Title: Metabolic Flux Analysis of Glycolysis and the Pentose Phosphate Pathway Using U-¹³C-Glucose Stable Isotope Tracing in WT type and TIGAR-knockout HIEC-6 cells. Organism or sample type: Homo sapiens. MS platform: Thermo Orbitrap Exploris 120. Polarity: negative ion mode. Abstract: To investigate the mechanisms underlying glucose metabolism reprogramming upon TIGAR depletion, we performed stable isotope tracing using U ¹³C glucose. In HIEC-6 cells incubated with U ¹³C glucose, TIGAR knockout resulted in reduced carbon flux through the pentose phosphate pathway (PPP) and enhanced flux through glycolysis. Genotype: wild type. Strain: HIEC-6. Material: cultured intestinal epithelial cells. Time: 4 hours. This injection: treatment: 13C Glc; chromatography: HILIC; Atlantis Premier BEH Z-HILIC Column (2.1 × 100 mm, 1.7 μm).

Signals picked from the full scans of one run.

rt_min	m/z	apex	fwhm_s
0.02	114.9493	2.3e5	2
0.03	119.9470	4.6e5	4
0.03	142.9249	3.8e5	2
0.05	141.0169	1.2e6	3
0.05	165.8373	7.5e5	2
0.05	92.9280	3.3e5	2
0.05	119.9470	4.4e5	1
0.05	118.9269	2.8e5	3
0.06	216.8538	7.5e5	14
0.08	118.9269	3.1e5	5
0.08	141.0169	1.1e6	4
0.09	137.8918	1.5e5	3
0.10	119.9470	4.4e5	3
0.10	167.8349	2.1e5	1
0.11	163.8403	7.2e5	5
0.11	191.9838	2.5e5	4
0.11	132.9002	2.1e5	2
0.12	165.8373	6.9e5	7
0.12	144.8664	2.3e5	16
0.13	137.8919	1.5e5	9
0.14	211.9193	1.6e5	20
0.14	160.9355	1.3e6	6
0.14	141.0169	1.1e6	2
0.14	119.9470	4.7e5	3
0.14	114.9493	2.7e5	4
0.14	121.9441	1.7e5	5
0.15	73.0295	2.9e5	8
0.15	142.9250	3.5e5	4
0.16	160.9357	1.3e6	1
0.17	168.9894	5.8e5	6
0.17	118.9269	2.6e5	2
0.17	92.9280	2.9e5	2
0.19	114.9493	2.8e5	4
0.19	141.0170	1.1e6	5
0.20	146.9662	5.1e5	2
0.21	92.9280	3.0e5	2
0.22	114.9341	4.7e5	2
0.22	118.9269	3.0e5	6
0.23	141.0169	1.2e6	2
0.24	119.9470	4.4e5	1
0.24	142.9249	3.5e5	3
0.24	92.9280	3.1e5	2
0.25	94.9251	2.1e5	6
0.28	141.0169	1.2e6	4
0.28	142.9249	3.0e5	2
0.28	114.9493	2.8e5	4
0.28	116.9725	2.4e5	3
0.29	159.9392	4.7e5	2
0.29	114.9493	2.5e5	1
0.29	172.9579	1.4e5	4
0.30	119.9470	4.7e5	4
0.30	92.9280	3.0e5	4
0.31	121.9441	1.7e5	11
0.32	146.9660	5.5e5	2
0.32	92.9280	2.9e5	2
0.32	114.9493	2.4e5	1
0.33	216.8538	6.4e5	7
0.33	119.9470	4.3e5	2
0.33	165.8373	8.9e5	8
0.34	489.2775	5.4e5	2
0.34	165.0409	3.9e5	2
0.34	433.1405	3.8e5	2
0.34	343.1704	2.4e5	2
0.34	443.2474	1.9e5	1
0.34	860.5345	6.4e5	2
0.34	567.2857	4.2e5	2
0.34	848.5344	3.0e5	1
0.34	393.2777	2.7e5	1
0.34	555.2854	2.5e5	2
0.34	573.2079	2.2e5	2
0.34	614.1534	2.1e5	1
0.34	455.2320	1.6e5	1
0.35	388.1554	7.9e5	2
0.35	865.5023	7.0e5	2
0.35	483.2225	6.5e5	2
0.35	167.8344	5.0e5	3
0.35	410.2215	4.4e5	2
0.35	205.1598	3.5e5	2
0.35	91.0221	3.5e5	3
0.35	819.5184	3.0e5	3
0.35	585.2080	2.7e5	2
0.35	839.4867	2.0e5	2
0.35	841.5025	1.8e5	3
0.35	404.1503	1.8e5	3
0.35	529.1206	1.6e5	1
0.35	482.2263	1.6e5	2
0.35	381.2472	1.5e5	2
0.35	455.1913	1.3e6	2
0.35	301.1661	4.5e5	2
0.35	277.1661	4.2e5	2
0.35	434.2660	3.9e5	2
0.35	132.9002	3.9e5	7
0.35	454.1949	3.4e5	2
0.35	146.8634	3.3e5	3
0.35	250.1449	3.1e5	3
0.35	192.8563	2.8e5	3
0.35	367.2311	2.8e5	2
0.36	165.8373	1.6e6	2
0.36	135.8948	8.4e5	8
0.36	144.8664	5.0e5	2
0.36	118.9269	4.5e5	14
0.36	297.2799	4.5e5	4
0.36	114.9493	4.2e5	32
0.36	413.1970	3.6e5	2
0.36	460.2239	3.3e5	2
0.36	353.2156	2.7e5	3
0.36	449.1738	2.0e5	2
0.36	134.8972	1.7e5	2
0.36	475.2619	1.5e5	2
0.36	321.2105	1.4e5	1
0.36	309.2800	8.8e5	2
0.36	658.5166	5.3e5	2
0.36	641.5725	3.9e5	1
0.36	137.8919	3.2e5	4
0.36	656.5010	3.0e5	1
0.36	439.1253	2.1e5	1
0.36	697.4681	2.0e5	2
0.36	513.1222	1.7e5	2
0.36	421.2264	1.6e5	2
0.36	157.1234	1.6e5	2
0.36	355.2644	1.5e5	2
0.37	239.0597	1.4e6	4
0.37	224.0280	8.7e5	5
0.37	253.1448	6.4e5	7
0.37	613.5411	6.3e5	2
0.37	211.1340	4.6e5	3
0.37	161.9136	4.1e5	5
0.37	307.2643	4.0e5	2
0.37	659.5200	3.6e5	2
0.37	447.2705	3.6e5	2
0.37	383.1895	2.9e5	4
0.37	381.2410	2.3e5	3
0.37	421.2030	2.3e5	3
0.37	695.4522	2.2e5	2
0.37	424.1776	1.9e5	1
0.37	167.1442	1.9e5	2
0.37	817.5023	1.5e5	2
0.37	611.5252	1.5e5	1
0.37	363.2516	1.6e6	3
0.37	341.2697	1.0e6	2
0.37	630.4852	8.6e5	2
0.37	561.4865	6.9e5	2
0.37	295.2643	5.4e5	2
0.37	585.5098	5.3e5	3
0.37	297.0472	3.4e5	3
0.37	353.2002	3.4e5	3
0.37	395.2438	3.4e5	3
0.37	70.8164	2.2e5	3
0.37	458.2085	2.2e5	3
0.37	317.1394	2.1e5	2
0.37	433.1898	1.9e5	2
0.37	890.5910	1.9e5	2
0.37	129.0557	1.7e5	9
0.37	383.1428	1.6e5	4
0.38	293.1797	1.2e6	3
0.38	840.5761	1.2e6	3
0.38	866.5915	1.2e6	4
0.38	309.1745	7.1e5	2
0.38	868.6070	6.4e5	3
0.38	669.4372	5.9e5	2
0.38	559.4707	5.8e5	2
0.38	864.5757	5.6e5	4
0.38	353.2098	4.6e5	3
0.38	407.1872	4.2e5	3
0.38	838.5598	4.1e5	4
0.38	410.1618	3.8e5	2
0.38	830.5917	3.3e5	3
0.38	425.1095	3.0e5	3
0.38	340.2099	3.0e5	3
0.38	157.0240	2.8e5	1
0.38	298.1296	2.7e5	8
0.38	821.6018	2.4e5	3
0.38	606.8184	2.3e5	3
0.38	514.1959	1.5e5	2
0.38	844.6075	1.6e6	4
0.38	819.5953	1.2e6	4
0.38	155.0269	9.4e5	1
0.38	842.5921	6.4e5	4
0.38	450.3588	4.7e5	3
0.38	191.9838	4.3e5	8
0.38	183.0118	3.1e5	1
0.38	396.1461	3.0e5	4
0.38	892.6063	2.8e5	3
0.38	489.2131	2.1e5	2
0.38	289.0871	2.0e5	2
0.38	240.0593	1.8e5	6
0.38	381.1738	1.7e5	2
0.39	201.0710	1.2e6	3
0.39	277.2173	8.2e5	2
0.39	432.1924	6.1e5	2
0.39	335.2206	5.1e5	2
0.39	796.5488	3.5e5	3
0.39	746.5129	3.4e5	4
0.39	313.1917	2.9e5	4
0.39	136.8931	2.5e5	3
0.39	233.1547	2.4e5	3
0.39	385.2363	2.1e5	3
0.39	249.1496	1.4e6	2
0.39	184.9843	1.0e6	1
0.39	841.5786	6.5e5	3
